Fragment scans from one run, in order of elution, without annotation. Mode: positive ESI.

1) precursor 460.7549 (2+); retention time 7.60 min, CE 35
#	mz	rel_int
1	58.7752	93
2	61.1540	81
3	65.4368	81
4	70.0655	999
5	71.6031	85
6	72.0810	337
7	73.9203	81
8	74.6626	78
9	80.9482	80
10	86.0968	281
11	97.9093	84
12	133.2556	80
13	143.1180	214
14	149.9714	101
15	149.9791	86
16	149.9970	115
17	150.0045	83
18	171.1137	164
19	211.1196	101
20	211.1824	82
21	217.9474	87
22	269.9343	104
23	279.1351	708
24	372.2234	93
25	381.6312	82
26	398.2519	260
27	426.0281	90
28	442.5067	93
29	529.2953	149
30	531.9638	95
31	580.0203	86
32	614.3834	183
33	642.3783	485
34	643.3815	170
35	750.4006	122
36	774.9845	105

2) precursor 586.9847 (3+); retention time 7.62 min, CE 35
#	mz	rel_int
1	54.7530	63
2	67.6423	63
3	69.0701	66
4	70.0654	125
5	73.0816	62
6	74.0604	120
7	86.0969	999
8	87.1001	76
9	116.0710	245
10	129.1028	110
11	142.1232	115
12	185.0922	63
13	187.1447	230
14	203.1028	77
15	215.1397	236
16	226.1558	141
17	231.0987	174
18	296.1277	68
19	302.1361	98
20	314.1354	78
21	414.6559	66
22	471.7022	61
23	544.1898	72
24	574.6454	319
25	574.9797	308
26	575.3121	245
27	581.3165	72
28	586.9862	111
29	621.8451	81
30	733.6933	63
31	772.4089	181
32	772.9135	90
33	773.4113	151
34	793.6801	63
35	823.4310	103
36	988.5142	70

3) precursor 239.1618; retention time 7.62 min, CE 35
#	mz	rel_int
1	67.4287	265
2	79.5903	219
3	80.3441	231
4	89.4845	254
5	131.3946	291
6	142.4798	261
7	148.8523	239
8	173.5472	999
9	239.1633	969

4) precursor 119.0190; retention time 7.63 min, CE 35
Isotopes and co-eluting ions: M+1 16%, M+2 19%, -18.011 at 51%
#	mz	rel_int
1	55.0546	999
2	72.0810	897
3	87.0892	984
4	92.9579	857
5	116.1096	960

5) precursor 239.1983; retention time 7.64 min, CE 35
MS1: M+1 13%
#	mz	rel_int
1	66.0762	74
2	71.0493	82
3	104.9423	77
4	211.9007	80
5	239.1991	999

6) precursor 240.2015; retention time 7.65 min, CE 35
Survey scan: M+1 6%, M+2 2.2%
#	mz	rel_int
1	61.0707	486
2	184.9197	534
3	227.8849	525
4	240.2030	999

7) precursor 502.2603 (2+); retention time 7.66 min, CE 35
#	mz	rel_int
1	70.0654	622
2	84.0809	377
3	86.0966	853
4	120.0813	502
5	120.4479	340
6	129.1030	450
7	148.4827	309
8	148.6693	307
9	149.9785	301
10	149.9953	438
11	167.0817	622
12	171.1133	350
13	172.0597	341
14	173.5365	999
15	183.1136	289
16	195.3862	365
17	233.0958	367
18	271.7765	329
19	345.2146	765
20	385.1920	596
21	430.0357	347
22	436.8549	307
23	460.2423	367
24	573.3256	923
25	611.2617	361

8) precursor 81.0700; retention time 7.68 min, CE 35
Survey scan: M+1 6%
#	mz	rel_int
1	79.0544	541
2	81.0704	999

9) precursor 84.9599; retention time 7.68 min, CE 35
#	mz	rel_int
1	54.1765	816
2	55.0641	865
3	64.4303	981
4	64.4500	919
5	64.4749	955
6	68.2474	828
7	74.5174	999
8	75.4286	932

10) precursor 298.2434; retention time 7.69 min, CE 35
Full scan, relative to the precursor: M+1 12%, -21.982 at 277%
#	mz	rel_int
1	149.9698	77
2	149.9789	93
3	149.9960	88
4	150.0039	85
5	163.1789	65
6	175.9689	69
7	238.9406	81
8	298.2445	999

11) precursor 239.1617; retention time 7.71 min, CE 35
#	mz	rel_int
1	60.0254	223
2	93.0453	250
3	158.8227	253
4	173.0450	233
5	239.1626	999

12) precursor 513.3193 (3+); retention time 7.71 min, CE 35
#	mz	rel_int
1	50.4485	37
2	56.8645	39
3	70.0655	49
4	70.3785	36
5	72.0811	80
6	73.8452	35
7	74.6144	35
8	76.2243	32
9	82.5821	32
10	84.0811	105
11	86.0969	713
12	87.1002	57
13	112.9264	33
14	129.1029	199
15	185.1290	37
16	187.0722	54
17	199.1814	184
18	227.1761	66
19	243.7935	36
20	258.1104	87
21	287.0161	33
22	371.1948	50
23	437.9335	40
24	475.9609	60
25	513.3217	999
26	554.5563	45
27	656.3932	159
28	656.8928	158
29	662.9081	40
30	712.9305	41
31	728.4449	74
32	827.5106	38
33	948.1011	51
34	1205.0496	43
35	1423.5767	36
36	1505.6067	39

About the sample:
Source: Vibrio cholerae
Acquired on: Thermo Fusion Orbitrap
Strain: N16961 background
Material: bacterial cells
Method: rp pos
Run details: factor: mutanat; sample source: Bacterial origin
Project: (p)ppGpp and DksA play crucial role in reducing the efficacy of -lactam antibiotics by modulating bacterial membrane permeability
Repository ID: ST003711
